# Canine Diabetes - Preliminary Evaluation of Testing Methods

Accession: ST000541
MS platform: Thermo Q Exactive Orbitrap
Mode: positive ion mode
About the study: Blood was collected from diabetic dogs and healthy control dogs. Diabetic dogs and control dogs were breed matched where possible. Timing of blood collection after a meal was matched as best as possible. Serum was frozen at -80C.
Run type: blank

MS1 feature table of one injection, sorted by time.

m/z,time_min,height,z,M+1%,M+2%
151.0726,0.64,1.4e5,-,-,-
138.0524,0.64,7.1e4,-,-,-
83.0216,0.64,3.6e5,-,-,-
294.9382,0.64,2.8e5,-,-,-
362.9254,0.64,2.6e5,-,-,-
170.9569,0.64,2.5e5,-,-,-
80.9478,0.64,2.0e5,-,-,-
124.0364,0.64,1.9e5,-,-,-
236.9063,0.64,1.8e5,-,-,-
242.9248,0.64,1.6e5,-,-,-
430.9129,0.64,1.6e5,-,-,-
142.9479,0.64,1.5e5,-,-,-
165.0883,0.64,1.4e5,-,-,-
304.8935,0.64,1.4e5,-,-,-
356.9084,0.64,1.4e5,-,-,-
134.9662,0.64,1.2e5,-,-,-
168.9191,0.64,1.1e5,-,-,-
156.9482,0.64,1.1e5,-,-,-
193.9734,0.64,9.4e4,-,-,-
96.0418,0.64,8.6e4,-,-,-
167.0678,0.64,8.6e4,-,-,-
164.9297,0.64,7.9e4,-,-,-
424.8954,0.64,7.6e4,-,-,-
498.9003,0.64,7.6e4,-,-,-
82.9448,0.64,6.7e4,-,-,-
153.0519,0.65,9.9e4,-,-,-
106.9505,0.65,9.8e4,-,-,-
179.1038,0.65,8.4e4,-,-,-
181.0833,0.65,7.2e4,-,-,-
165.0521,0.65,6.5e4,-,-,-
274.9310,0.68,2.8e5,-,-,-
142.9616,0.68,1.2e5,-,-,-
107.0330,0.68,6.8e4,-,-,-
175.4702,0.68,4.7e5,2,22,-
347.9527,0.68,1.3e5,1,27,-
270.9751,0.68,1.3e5,-,-,-
146.4848,0.68,6.8e4,-,-,-
156.9950,0.68,3.9e5,2,12,-
175.1186,0.68,2.4e5,-,-,-
166.4649,0.68,1.8e5,2,21,-
106.0498,0.68,1.3e5,-,-,-
127.4762,0.68,1.2e5,-,-,-
407.9196,0.68,8.7e4,-,-,-
174.9722,0.68,8.2e4,-,-,-
232.9350,0.68,7.7e4,-,-,-
336.9010,0.68,7.4e4,-,-,-
271.9718,0.68,7.3e4,-,-,-
294.9050,0.69,4.1e5,1,20,16
258.9242,0.69,2.3e5,-,-,-
193.9456,0.69,1.4e5,-,-,-
145.9867,0.69,1.3e5,-,-,-
136.9814,0.69,9.4e4,-,-,-
194.9431,0.69,9.4e4,-,-,-
111.0201,0.69,7.2e4,-,-,-
329.9421,0.69,4.1e5,1,20,15
176.9802,0.69,3.0e5,-,-,-
199.9960,0.69,2.4e5,-,-,-
205.4535,0.69,1.9e5,2,29,-
171.0373,0.69,1.1e5,-,-,-
148.4894,0.69,9.3e4,-,-,-
216.9614,0.69,8.8e4,-,-,-
100.5099,0.69,8.5e4,-,-,-
126.0271,0.69,8.2e4,-,-,-
334.8975,0.69,7.2e4,-,-,-
99.5123,0.70,1.5e5,-,-,-
234.9509,0.70,1.4e5,-,-,-
198.0004,0.70,1.4e5,-,-,-
184.9688,0.70,1.2e5,-,-,-
217.9590,0.70,1.1e5,-,-,-
137.4799,0.70,7.7e4,-,-,-
236.9370,0.70,7.7e4,-,-,-
134.0446,0.70,1.4e5,-,-,-
174.9844,0.70,1.3e5,-,-,-
196.4482,0.70,8.8e4,-,-,-
203.0520,0.71,1.1e5,-,-,-
106.0862,0.71,9.8e4,-,-,-
142.9616,0.71,1.3e5,-,-,-
172.9566,0.73,1.8e5,-,-,-
139.5309,0.73,7.0e4,-,-,-
149.9401,0.73,1.5e5,-,-,-
131.9296,0.73,1.1e5,-,-,-
203.0334,0.74,9.9e4,-,-,-
142.9773,0.74,7.3e4,-,-,-
148.0602,0.74,6.9e4,-,-,-
121.0719,0.75,2.7e5,-,-,-
120.0766,0.75,1.8e5,-,-,-
142.9614,0.76,1.2e5,-,-,-
95.5229,0.77,9.6e4,-,-,-
177.0067,0.77,9.2e4,-,-,-
104.5282,0.77,6.7e4,-,-,-
90.0914,0.78,9.3e4,-,-,-
142.9617,0.80,1.2e5,-,-,-
127.0721,0.93,4.5e5,-,-,-
155.0536,0.94,7.5e4,-,-,-
142.9617,0.94,1.5e5,-,-,-
140.0427,0.96,1.3e5,-,-,-
142.9614,0.97,1.2e5,-,-,-
142.9614,1.00,1.4e5,-,-,-
126.0271,1.02,1.3e5,-,-,-
142.9613,1.04,1.1e5,-,-,-
142.9615,1.06,1.3e5,-,-,-
127.0752,1.08,2.6e5,-,-,-
89.0345,1.09,2.3e5,-,-,-
142.9616,1.14,1.3e5,-,-,-
142.9612,1.19,1.2e5,-,-,-
115.0284,1.20,9.8e4,-,-,-
142.9616,1.27,1.3e5,-,-,-
138.9858,1.33,8.4e4,-,-,-
142.9615,1.34,1.2e5,-,-,-
142.9616,1.37,1.2e5,-,-,-
142.9615,1.42,1.4e5,-,-,-
141.9775,1.52,1.1e5,-,-,-
142.9617,1.54,1.2e5,-,-,-
171.0135,1.58,1.2e5,-,-,-
134.5025,1.58,8.7e4,-,-,-
129.0546,1.60,1.6e5,-,-,-
142.9615,1.60,1.3e5,-,-,-
142.9617,1.67,1.3e5,-,-,-
142.9615,1.71,1.2e5,-,-,-
89.0710,1.72,7.8e4,-,-,-
130.0497,1.77,1.7e5,-,-,-
142.9615,1.78,1.1e5,-,-,-
142.9617,1.83,1.2e5,-,-,-
142.9617,1.85,1.3e5,-,-,-
142.9615,1.97,1.2e5,-,-,-
142.9617,2.00,1.2e5,-,-,-
113.0232,2.00,1.6e5,-,-,-
116.0525,2.05,1.8e5,-,-,-
142.9616,2.14,1.2e5,-,-,-
84.0808,2.27,2.6e5,-,-,-
142.9617,2.32,1.2e5,-,-,-
102.5181,2.32,9.0e4,-,-,-
142.9613,2.35,1.0e5,-,-,-
142.9617,2.45,1.1e5,-,-,-
142.9613,2.47,1.2e5,-,-,-
142.9615,2.49,1.2e5,-,-,-
132.1018,2.50,8.1e4,-,-,-
142.9617,2.55,1.1e5,-,-,-
142.9616,2.67,1.2e5,-,-,-
142.9615,2.72,1.1e5,1,13,-
142.9614,2.75,1.1e5,-,-,-
142.9616,2.78,1.1e5,-,-,-
142.9616,2.83,1.1e5,1,12,-
187.9637,2.87,1.2e5,-,-,-
142.9616,2.99,1.1e5,-,-,-
142.9615,3.07,1.1e5,-,-,-
142.9614,3.12,1.1e5,-,-,-
142.9615,3.16,1.0e5,-,-,-
142.9612,3.20,1.0e5,1,15,-
232.9275,3.24,7.3e4,-,-,-
163.9399,3.26,8.3e4,-,-,-
116.9472,3.26,7.9e4,-,-,-
142.9615,3.27,1.1e5,1,12,-
81.0142,3.28,9.5e4,-,-,-
123.0440,3.34,1.2e5,-,-,-
142.9616,3.36,1.1e5,-,-,-
142.9616,3.41,1.1e5,-,-,-
153.9555,3.44,1.1e5,-,-,-
164.9478,3.45,2.3e5,-,-,-
142.9616,3.48,1.0e5,-,-,-
142.9616,3.54,1.0e5,-,-,-
142.9612,3.56,9.9e4,-,-,-
129.0544,3.60,1.2e5,-,-,-
146.9372,3.62,1.2e5,-,-,-
142.9617,3.62,1.0e5,-,-,-
142.9618,3.69,1.0e5,-,-,-
129.0543,3.90,1.0e5,-,-,-
142.9617,3.91,1.1e5,-,-,-
129.0542,3.97,1.0e5,-,-,-
142.9617,4.03,1.0e5,-,-,-
129.0542,4.07,1.0e5,-,-,-
142.9614,4.07,1.0e5,-,-,-
142.9615,4.09,1.0e5,-,-,-
129.0541,4.09,9.3e4,-,-,-
129.0543,4.11,1.1e5,-,-,-
142.9614,4.11,1.0e5,1,17,-
173.0781,4.21,2.8e5,1,8,-
97.0076,4.21,1.8e5,-,-,-
151.0962,4.21,1.1e5,-,-,-
142.9617,4.23,1.1e5,-,-,-
142.9614,4.27,9.8e4,-,-,-
129.0542,4.30,9.7e4,-,-,-
142.9617,4.33,1.1e5,-,-,-
129.0542,4.40,9.9e4,-,-,-
142.9618,4.42,1.0e5,-,-,-
129.0542,4.51,8.9e4,-,-,-
164.9703,4.53,1.0e5,-,-,-
129.0542,4.55,9.4e4,-,-,-
142.9620,4.56,1.1e5,-,-,-
129.0542,4.61,9.6e4,-,-,-
129.0543,4.64,9.9e4,-,-,-
93.0153,4.65,1.1e5,-,-,-
142.9615,4.68,9.7e4,-,-,-
134.9866,4.69,2.7e5,-,-,-
152.9971,4.69,2.5e5,-,-,-
144.9608,4.69,1.6e5,-,-,-
200.9718,4.70,1.3e5,-,-,-
129.0543,4.70,8.8e4,-,-,-
142.9613,4.71,8.7e4,-,-,-
142.9615,4.76,1.0e5,-,-,-
129.0541,4.76,9.4e4,-,-,-
144.9918,4.78,1.8e5,-,-,-
129.0542,4.78,8.6e4,-,-,-
142.9616,4.81,9.9e4,1,18,-
129.0541,4.84,9.9e4,-,-,-
142.9618,4.85,1.0e5,-,-,-
106.9630,4.86,9.3e4,-,-,-
129.0538,4.87,9.0e4,-,-,-
134.9576,4.95,9.0e4,-,-,-
129.0542,4.95,8.5e4,-,-,-
106.9918,4.97,2.2e5,-,-,-
129.0539,4.99,9.8e4,-,-,-
142.9614,5.00,9.6e4,-,-,-
142.9616,5.03,9.3e4,1,19,-
114.9709,5.03,8.7e4,-,-,-
135.9452,5.04,2.4e5,-,-,-
200.9467,5.04,7.5e4,-,-,-
105.0032,5.05,3.1e5,-,-,-
125.0024,5.05,2.8e5,-,-,-
129.0538,5.06,9.1e4,-,-,-
99.0032,5.09,3.8e5,-,-,-
129.0543,5.12,9.2e4,-,-,-
142.9611,5.12,8.9e4,-,-,-
142.9615,5.14,9.1e4,-,-,-
129.0538,5.16,8.3e4,-,-,-
142.9614,5.18,9.9e4,-,-,-
151.0086,5.18,6.8e4,-,-,-
129.0540,5.18,8.5e4,-,-,-
129.0532,5.21,9.6e4,-,-,-
83.0216,5.22,4.6e5,-,-,-
86.9927,5.24,1.1e5,-,-,-
142.9618,5.27,8.7e4,-,-,-
126.9980,5.30,4.4e5,-,-,-
166.9860,5.30,3.3e5,-,-,-
132.9979,5.30,9.8e4,-,-,-
129.0541,5.30,9.0e4,-,-,-
142.9617,5.32,9.0e4,-,-,-
138.9912,5.35,9.5e4,-,-,-
142.9614,5.35,9.0e4,-,-,-
142.9617,5.38,8.5e4,-,-,-
121.0719,5.39,1.8e5,-,-,-
129.0536,5.39,9.2e4,-,-,-
163.0026,5.39,9.1e4,-,-,-
154.9926,5.39,6.7e4,-,-,-
142.9617,5.43,1.1e5,-,-,-
129.0544,5.52,9.2e4,-,-,-
142.9618,5.52,8.7e4,-,-,-
142.9612,5.54,9.3e4,-,-,-
142.9617,5.58,1.0e5,-,-,-
107.0329,5.69,8.6e4,-,-,-
90.5026,5.72,7.1e4,-,-,-
82.0222,5.73,6.5e4,-,-,-
88.5208,5.73,8.0e4,-,-,-
90.5479,5.74,6.5e4,-,-,-
167.9767,5.75,1.3e5,-,-,-
142.9618,5.76,9.5e4,-,-,-
129.0524,5.81,1.0e5,-,-,-
99.0139,5.83,7.9e4,-,-,-
90.5486,5.88,8.0e4,-,-,-
195.9679,5.89,1.0e5,-,-,-
151.0349,5.91,2.7e5,-,-,-
90.5030,5.92,8.9e4,-,-,-
211.0021,5.93,9.1e4,-,-,-
134.0446,5.94,1.1e5,-,-,-
90.0551,5.94,3.7e5,1,3,-
90.5486,5.96,8.6e4,-,-,-
224.1275,5.99,8.1e4,-,-,-
104.5232,6.00,9.7e4,-,-,-
88.0757,6.00,1.7e5,-,-,-
77.9985,6.06,1.2e5,-,-,-
83.5358,6.08,1.1e5,-,-,-
157.0832,6.09,3.9e5,1,7,-
90.5496,6.09,9.1e4,-,-,-
199.9961,6.13,1.0e5,-,-,-
98.9842,6.18,3.5e5,-,-,-
132.0034,6.19,2.9e5,-,-,-
131.0813,6.19,2.0e5,-,-,-
129.0656,6.20,9.3e4,-,-,-
177.9573,6.21,8.2e4,-,-,-
82.0222,6.21,1.9e5,-,-,-
195.1100,6.21,1.0e5,-,-,-
156.1017,6.21,9.4e4,-,-,-
90.5056,6.21,6.7e4,-,-,-
77.9985,6.22,1.5e5,-,-,-
198.2086,6.23,7.7e4,-,-,-
172.9561,6.24,1.9e5,-,-,-
83.0380,6.25,7.9e4,-,-,-
202.1797,6.27,1.1e5,-,-,-
119.0009,6.30,1.8e5,-,-,-
173.0781,6.30,9.6e4,-,-,-
88.0757,6.30,2.0e5,-,-,-
83.5169,6.32,8.3e4,-,-,-
77.9985,6.32,1.5e5,-,-,-
186.9559,6.33,2.5e5,-,-,-
90.5061,6.35,8.1e4,-,-,-
116.0018,6.35,6.6e4,-,-,-
90.5498,6.36,8.6e4,-,-,-
90.5061,6.36,6.8e4,-,-,-
108.0807,6.36,8.2e4,-,-,-
143.0393,6.42,4.6e5,-,-,-
77.9985,6.42,1.6e5,-,-,-
83.5169,6.42,1.1e5,-,-,-
82.0222,6.43,2.3e5,-,-,-
83.0372,6.43,8.4e4,-,-,-
114.0261,6.44,7.7e4,-,-,-
90.5066,6.44,7.6e4,-,-,-
123.0802,6.45,3.2e5,-,-,-
91.5237,6.45,1.6e5,-,-,-
165.1132,6.45,7.4e4,-,-,-
185.6263,6.46,2.5e5,-,-,-
88.0757,6.47,1.9e5,-,-,-
162.9976,6.48,4.6e5,-,-,-
102.0060,6.49,7.9e4,-,-,-
82.0221,6.50,2.4e5,-,-,-
90.5066,6.50,9.6e4,-,-,-
102.0624,6.51,7.9e4,-,-,-
83.0373,6.51,7.7e4,-,-,-
102.0064,6.51,8.5e4,-,-,-
88.0757,6.52,1.9e5,-,-,-
83.5169,6.52,1.0e5,-,-,-
90.5063,6.52,8.5e4,-,-,-
140.1067,6.53,1.9e5,1,9,-
90.5483,6.53,1.1e5,-,-,-
88.0757,6.55,2.0e5,-,-,-
82.0221,6.59,2.8e5,-,-,-
83.5169,6.59,1.2e5,-,-,-
90.5499,6.59,8.9e4,-,-,-
90.5067,6.60,9.0e4,-,-,-
102.0067,6.60,9.6e4,-,-,-
99.0138,6.64,2.9e5,-,-,-
195.1216,6.64,4.4e5,1,7,-
240.1798,6.64,1.2e5,-,-,-
217.1042,6.64,4.1e5,1,9,-
77.9986,6.65,1.7e5,-,-,-
166.1223,6.65,9.4e4,-,-,-
77.9985,6.67,1.5e5,-,-,-
90.5067,6.67,8.4e4,-,-,-
83.0372,6.68,8.3e4,-,-,-
102.0060,6.68,1.0e5,-,-,-
85.0759,6.69,7.5e4,-,-,-
82.0221,6.70,2.9e5,-,-,-
90.5482,6.70,1.1e5,-,-,-
77.9985,6.71,1.6e5,-,-,-
102.0603,6.71,1.1e5,-,-,-
73.5317,6.71,8.2e4,-,-,-
190.9925,6.72,1.1e5,-,-,-
234.1231,6.73,1.6e5,1,15,-
77.9985,6.73,1.6e5,-,-,-
91.5237,6.74,1.8e5,-,-,-
83.5169,6.75,1.2e5,-,-,-
83.0373,6.76,7.8e4,-,-,-
247.1658,6.76,1.8e5,1,12,-
77.9985,6.77,1.5e5,-,-,-
101.0597,6.77,1.4e5,-,-,-
88.0757,6.77,2.0e5,-,-,-
77.9985,6.79,1.5e5,-,-,-
131.5333,6.80,1.2e5,-,-,-
90.5068,6.80,9.9e4,-,-,-
82.0221,6.82,3.5e5,-,-,-
83.5169,6.82,1.4e5,-,-,-
152.1278,6.82,7.2e4,-,-,-
180.1590,6.82,8.5e4,-,-,-
74.0601,6.83,1.8e5,-,-,-
90.5065,6.83,9.4e4,-,-,-
82.0221,6.84,3.1e5,-,-,-
73.5316,6.84,8.8e4,-,-,-
165.1126,6.84,1.7e5,-,-,-
187.0936,6.84,1.1e5,-,-,-
77.9985,6.84,1.7e5,-,-,-
88.0757,6.85,2.1e5,-,-,-
91.5236,6.85,1.7e5,-,-,-
90.5498,6.86,1.0e5,-,-,-
102.0633,6.86,8.7e4,-,-,-
122.0963,6.87,2.6e5,-,-,-
77.9985,6.87,1.5e5,-,-,-
82.0192,6.87,7.6e4,-,-,-
88.5091,6.87,6.7e4,-,-,-
83.5169,6.87,1.3e5,-,-,-
73.5317,6.88,8.6e4,-,-,-
210.1119,6.89,2.1e5,-,-,-
88.0757,6.89,2.0e5,-,-,-
137.0958,6.89,6.8e4,-,-,-
90.5063,6.89,9.5e4,-,-,-
102.0082,6.90,1.0e5,-,-,-
90.5064,6.91,1.1e5,-,-,-
77.9985,6.93,1.5e5,-,-,-
82.0222,6.94,4.1e5,-,-,-
90.5485,6.94,1.2e5,-,-,-
90.5062,6.94,1.1e5,-,-,-
183.0989,6.94,8.0e4,-,-,-
83.5169,6.95,1.4e5,-,-,-
130.0650,6.95,1.1e5,-,-,-
73.5316,6.95,8.6e4,-,-,-
83.0373,6.95,7.0e4,-,-,-
82.0191,6.95,6.9e4,-,-,-
74.0601,6.96,2.0e5,-,-,-
74.0601,6.99,2.0e5,-,-,-
90.5065,6.99,1.0e5,-,-,-
83.5169,7.00,1.4e5,-,-,-
102.0077,7.00,1.3e5,-,-,-
